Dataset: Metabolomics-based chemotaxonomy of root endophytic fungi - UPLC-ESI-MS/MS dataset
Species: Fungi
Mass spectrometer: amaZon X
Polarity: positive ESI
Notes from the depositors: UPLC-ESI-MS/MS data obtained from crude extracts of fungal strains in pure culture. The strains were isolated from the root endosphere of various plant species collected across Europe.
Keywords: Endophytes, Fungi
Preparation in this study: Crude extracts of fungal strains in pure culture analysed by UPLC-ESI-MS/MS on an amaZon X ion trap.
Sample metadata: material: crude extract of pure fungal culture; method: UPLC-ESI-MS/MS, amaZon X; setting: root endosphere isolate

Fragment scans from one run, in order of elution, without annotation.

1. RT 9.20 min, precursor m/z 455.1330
161.158;0.125 175.098;0.170 263.119;0.127 295.116;0.114 327.186;0.109 341.258;0.135 351.283;0.104 367.151;0.108 372.156;0.107 375.157;0.104 393.168;0.195 396.240;0.109 405.915;0.113 408.039;0.248 409.258;0.380 419.321;0.297 420.139;0.190 427.797;0.199 433.807;0.111 435.272;0.620 436.090;0.251 436.270;0.254 437.286;1.000 438.155;0.584 439.219;0.224 445.734;0.113 448.218;0.150 453.281;0.102

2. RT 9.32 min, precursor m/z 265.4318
120.981;0.277 133.158;0.296 135.146;0.105 136.172;0.115 149.134;0.205 155.137;0.157 163.169;0.101 164.084;0.154 165.116;0.114 167.100;0.179 174.975;0.141 184.022;0.103 190.945;0.205 194.213;0.102 201.054;0.157 221.171;0.138 223.106;0.191 228.080;0.200 229.126;0.284 235.908;0.161 236.727;0.395 237.017;0.234 243.772;0.113 246.103;0.424 246.842;0.144 247.175;1.000 247.897;0.120 249.179;0.176

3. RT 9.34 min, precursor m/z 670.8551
341.078;0.037 396.260;0.064 482.374;0.125 483.291;0.057 484.271;0.021 500.363;1.000 501.378;0.309 502.355;0.038 651.182;0.042 651.451;0.025 652.398;0.083 653.350;0.098 654.003;0.033 654.310;0.039

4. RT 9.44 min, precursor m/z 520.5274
184.059;1.000 185.099;0.063 502.259;0.945 503.258;0.221 504.276;0.021

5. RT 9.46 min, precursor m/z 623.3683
250.991;0.054 351.087;0.062 369.149;0.470 370.059;0.051 371.116;0.082 405.182;0.081 423.158;1.000 424.046;0.154 425.206;0.060 441.174;0.119 442.168;0.043 477.187;0.594 478.159;0.101 495.237;0.602 496.188;0.150 510.273;0.073 551.166;0.890 552.115;0.156 553.149;0.048 569.142;0.859 570.165;0.262 571.108;0.093 575.990;0.051 577.956;0.046 587.284;0.071 606.230;0.053 606.554;0.080 618.991;0.075

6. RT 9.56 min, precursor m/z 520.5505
184.070;0.307 502.278;1.000 503.277;0.292 504.235;0.036

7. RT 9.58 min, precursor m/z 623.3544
227.226;0.859 423.154;0.729 424.218;0.311 425.211;0.347 426.042;0.275 456.430;0.427 477.202;0.731 490.277;0.309 495.329;0.415 510.258;0.620 511.329;0.354 551.208;0.528 552.132;0.302 569.154;0.609 570.179;0.298 576.059;0.649 577.142;0.512 588.031;0.276 604.210;0.648 605.252;1.000 605.733;0.347 606.174;0.723 613.019;0.371 613.469;0.271 615.122;0.372 615.584;0.386 615.873;0.292 621.279;0.770

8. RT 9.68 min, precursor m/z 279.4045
107.129;0.106 109.096;0.155 121.140;0.434 131.139;0.108 135.119;0.247 137.153;0.071 139.141;0.055 145.104;0.161 147.138;0.089 149.113;0.282 150.092;0.057 151.104;0.074 159.141;0.125 163.106;0.194 166.995;0.053 168.069;0.054 169.077;0.180 173.124;0.199 177.104;0.214 178.090;0.055 181.080;0.154 191.194;0.180 205.140;0.058 207.066;0.130 208.090;1.000 209.136;0.294 243.147;0.135 261.128;0.136

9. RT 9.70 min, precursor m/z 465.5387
167.959;0.089 226.137;0.095 246.959;0.066 259.164;0.069 268.046;0.077 283.147;0.074 311.178;0.066 328.756;0.075 330.083;0.146 332.084;1.000 333.058;0.329 334.262;0.083 339.032;0.094 349.772;0.054 350.272;0.055 351.036;0.104 371.209;0.070 381.188;0.448 382.202;0.058 419.124;0.058 421.772;0.066 425.297;0.061 428.138;0.086 446.221;0.060 447.264;0.268 449.171;0.157 454.813;0.066 454.981;0.055

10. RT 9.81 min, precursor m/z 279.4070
107.146;0.126 109.123;0.065 131.113;0.180 135.153;0.231 137.063;0.228 141.083;0.063 145.147;0.121 149.106;0.275 159.127;0.073 163.031;0.075 167.124;0.158 169.051;0.144 173.135;0.177 177.114;0.256 180.103;0.137 181.056;0.165 187.242;0.079 191.105;0.219 192.962;0.090 201.159;0.093 205.127;0.079 207.042;0.144 208.084;1.000 209.089;0.227 219.142;0.064 243.146;0.156 247.191;0.064 261.204;0.145

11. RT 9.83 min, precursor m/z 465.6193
199.085;0.044 283.057;0.047 332.090;0.126 338.256;0.046 381.168;0.076 401.188;0.116 405.224;0.051 407.072;0.043 407.336;0.076 408.167;0.067 408.710;0.049 411.216;0.132 419.140;0.056 420.254;0.067 422.145;0.046 424.797;0.044 425.311;1.000 429.208;0.056 437.237;0.058 439.178;0.040 446.224;0.129 447.294;0.072 447.673;0.038 448.169;0.119 449.270;0.812 455.152;0.046 456.157;0.066 458.179;0.039

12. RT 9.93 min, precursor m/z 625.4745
199.030;0.115 213.142;0.089 215.144;0.111 243.119;0.243 259.147;0.109 271.104;0.193 287.161;0.488 288.127;0.086 301.041;0.167 315.092;0.231 316.170;0.091 332.205;0.089 347.104;0.277 348.074;0.093 359.161;0.089 375.146;0.689 376.066;0.100 377.155;0.078 391.082;0.334 393.181;0.089 419.169;0.213 513.193;1.000 514.201;0.258 515.250;0.105 553.190;0.240 554.209;0.328 609.175;0.102 616.041;0.112

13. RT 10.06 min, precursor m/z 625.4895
199.041;0.188 215.076;0.306 243.063;0.354 271.142;0.306 287.039;0.276 303.126;0.297 375.148;0.729 376.270;0.197 391.122;0.385 419.181;0.274 444.299;0.358 445.318;0.285 513.156;0.511 522.128;0.372 523.113;0.262 553.191;0.556 578.184;0.449 579.073;0.284 579.336;0.258 589.005;0.246 589.235;0.176 601.929;0.194 606.233;1.000 607.047;0.391 607.421;0.380 608.298;0.546 609.333;0.271 617.656;0.181

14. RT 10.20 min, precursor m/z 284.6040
109.138;0.077 134.161;0.232 135.116;0.122 137.085;0.217 149.116;0.415 173.084;0.171 176.928;0.255 181.021;0.066 184.021;0.137 191.177;0.077 192.025;1.000 199.085;0.241 227.272;0.417 229.083;0.058 246.022;0.727 247.180;0.439 248.219;0.289 255.924;0.301 257.084;0.381 259.834;0.132 260.325;0.110 262.742;0.543 265.147;0.231 266.209;0.048 267.022;0.165 267.260;0.614 268.178;0.613 269.989;0.123

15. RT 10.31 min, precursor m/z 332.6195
160.034;0.022 188.971;0.022 228.991;0.023 240.248;1.000 241.185;0.120 259.151;0.022 275.943;0.033 285.132;0.029 313.230;0.153 314.087;0.028 331.086;0.020

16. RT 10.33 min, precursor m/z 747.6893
227.165;0.709 228.249;0.110 270.929;0.051 271.222;0.050 353.063;0.055 359.059;0.072 409.178;0.051 503.302;0.120 509.082;0.055 522.181;0.055 546.848;0.053 547.242;0.761 548.219;0.445 549.197;0.115 586.493;0.074 595.585;0.054 641.383;0.075 659.320;0.065 660.304;0.049 677.208;0.064 703.201;0.048 726.272;0.058 728.244;0.160 728.726;0.064 729.277;1.000 730.321;0.435 731.377;0.160 736.741;0.052

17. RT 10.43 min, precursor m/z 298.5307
122.145;0.054 180.095;0.570 221.257;0.061 231.270;0.061 253.122;0.258 253.275;0.157 270.236;0.278 279.211;0.096 279.700;0.070 279.891;0.031 280.114;1.000 281.085;0.152

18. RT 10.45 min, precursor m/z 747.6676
227.222;0.810 228.115;0.080 228.272;0.055 271.078;0.061 271.253;0.051 315.150;0.088 359.252;0.119 467.295;0.268 468.278;0.061 503.195;0.075 504.232;0.077 521.169;0.069 547.163;0.624 548.167;0.247 659.458;0.057 687.165;0.055 702.217;0.063 716.705;0.061 721.398;0.079 727.298;0.110 728.391;0.093 728.818;0.165 729.346;1.000 729.854;0.085 730.351;0.388 731.304;0.095 738.493;0.062 745.412;0.067

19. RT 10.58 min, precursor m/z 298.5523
166.053;0.109 180.047;0.348 181.178;0.067 183.054;0.190 185.924;0.139 188.897;0.247 193.022;0.176 195.053;0.251 197.240;0.075 198.147;0.096 202.928;0.069 224.050;0.061 225.115;0.062 240.022;0.073 242.272;0.182 253.147;0.161 255.209;0.152 261.110;0.476 267.084;0.058 269.178;0.058 279.149;1.000 279.312;0.480 279.748;0.069 280.013;0.553 280.141;0.073 287.803;0.052

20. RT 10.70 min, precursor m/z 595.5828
213.079;0.101 243.088;0.201 259.128;0.097 271.137;0.122 303.083;0.153 315.095;0.121 331.118;0.618 347.122;0.151 375.205;0.162 394.171;0.141 450.387;0.111 469.180;1.000 470.207;0.555 509.137;0.684 509.324;0.232 510.279;0.327 511.126;0.216 520.865;0.152 538.188;0.149 545.147;0.092 572.046;0.107 576.308;0.175 577.058;0.133 577.336;0.274 577.858;0.117 578.157;0.238 578.857;0.112 579.187;0.448

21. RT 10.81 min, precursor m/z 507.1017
171.086;0.097 229.116;0.111 243.123;0.092 293.126;0.141 299.128;0.652 300.148;0.139 349.131;1.000 350.117;0.124 361.177;0.101 367.141;0.109 373.177;0.095 378.197;0.113 381.152;0.999 382.105;0.185 395.240;0.323 403.288;0.097 405.303;0.192 421.186;0.288 429.291;0.104 447.359;0.113 449.188;0.097 463.405;0.105 471.307;0.119 487.104;0.112 488.285;0.235 489.349;0.557 490.348;0.448 491.208;0.352

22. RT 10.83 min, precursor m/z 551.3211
236.103;0.562 243.037;0.238 287.052;0.279 294.036;0.382 295.208;0.254 299.164;0.391 343.220;0.466 349.132;0.247 393.120;0.431 425.164;1.000 426.149;0.290 436.953;0.246 459.272;0.367 465.141;0.833 467.226;0.321 476.370;0.224 504.965;0.262 507.239;0.389 509.389;0.257 529.223;0.235 531.276;0.409 532.184;0.448 533.274;0.318 534.218;0.715 535.274;0.205 539.990;0.199 540.703;0.279 549.213;0.418

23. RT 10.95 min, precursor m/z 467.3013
198.950;0.287 242.894;0.229 269.116;0.036 283.167;0.209 308.253;0.056 311.028;0.648 312.058;0.072 324.068;0.045 337.118;0.047 355.022;1.000 356.011;0.214 357.032;0.098 386.349;0.070 391.109;0.039 392.710;0.038 418.268;0.036 421.243;0.044 427.144;0.040 429.898;0.043 430.911;0.039 433.167;0.040 447.310;0.039 448.311;0.098 449.307;0.273 450.312;0.061 450.906;0.059 451.314;0.057 458.065;0.069

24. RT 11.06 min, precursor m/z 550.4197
153.973;0.024 171.169;0.032 236.064;1.000 237.128;0.053 238.102;0.124 272.177;0.059 294.056;0.153 300.084;0.035 303.116;0.035 335.084;0.025 339.273;0.025 387.147;0.031 457.522;0.032 474.125;0.034 481.554;0.026 495.444;0.036 504.078;0.032 504.344;0.064 513.210;0.058 518.772;0.029 520.890;0.047 531.209;0.073 532.294;0.085 532.957;0.024 533.271;0.036 533.428;0.026 534.343;0.053 540.430;0.037

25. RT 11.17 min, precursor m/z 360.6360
192.064;0.028 249.169;0.048 261.975;0.024 268.313;1.000 269.216;0.104 269.914;0.025 273.178;0.030 275.959;0.023 323.163;0.043 336.204;0.021 337.831;0.023 341.208;0.159 341.379;0.048 342.301;0.079 343.052;0.038

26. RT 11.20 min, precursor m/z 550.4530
181.171;0.178 236.101;0.723 237.109;0.227 255.141;0.638 270.260;0.201 294.120;0.187 303.073;0.253 405.100;0.197 425.213;0.216 451.120;1.000 489.275;0.188 493.104;0.218 497.512;0.197 505.197;0.448 507.306;0.461 514.278;0.171 528.929;0.164 530.771;0.186 531.217;0.354 532.025;0.449 532.365;0.608 533.179;0.582 533.375;0.195 534.273;0.420 540.644;0.238 541.123;0.183 542.246;0.249 543.488;0.177

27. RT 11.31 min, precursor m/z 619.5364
255.224;0.110 283.312;0.111 305.141;0.140 335.105;0.263 437.177;0.215 448.260;0.190 460.379;0.133 491.234;0.129 499.331;1.000 500.382;0.346 539.415;0.193 540.336;0.164 544.344;0.116 547.552;0.115 573.090;0.175 574.230;0.145 579.126;0.105 583.096;0.113 584.128;0.179 585.050;0.109 595.122;0.230 600.332;0.550 601.039;0.311 601.308;0.396 602.136;0.254 603.265;0.433 609.301;0.130 610.290;0.112

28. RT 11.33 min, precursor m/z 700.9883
282.303;0.042 503.250;0.121 646.607;0.046 647.533;0.022 664.603;0.152 665.613;0.073 681.324;0.025 682.591;1.000 682.796;0.077 683.608;0.585 684.548;0.142 685.366;0.021

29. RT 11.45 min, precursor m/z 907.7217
255.232;0.938 256.311;0.200 299.301;0.087 387.262;0.079 397.228;0.129 412.166;0.096 635.275;0.138 679.307;0.398 680.306;0.317 681.230;0.094 765.425;0.092 802.401;0.086 819.487;0.299 820.472;0.304 821.368;0.086 872.447;0.104 880.804;0.113 884.063;0.089 886.579;0.166 887.330;0.245 887.605;0.171 888.947;0.268 889.451;1.000 890.477;0.399 891.310;0.086 895.830;0.132 896.950;0.089 905.601;0.122

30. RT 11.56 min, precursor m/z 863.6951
255.230;1.000 256.277;0.165 283.279;0.230 591.246;0.204 635.275;0.432 636.216;0.378 637.192;0.168 745.556;0.140 775.471;0.229 776.501;0.144 779.420;0.245 818.400;0.364 818.911;0.361 819.458;0.224 825.209;0.169 827.137;0.201 833.133;0.195 839.808;0.180 842.470;0.158 843.336;0.375 844.102;0.159 844.430;0.339 845.338;0.494 845.518;0.199 846.383;0.375 851.845;0.225 852.417;0.261 861.471;0.202
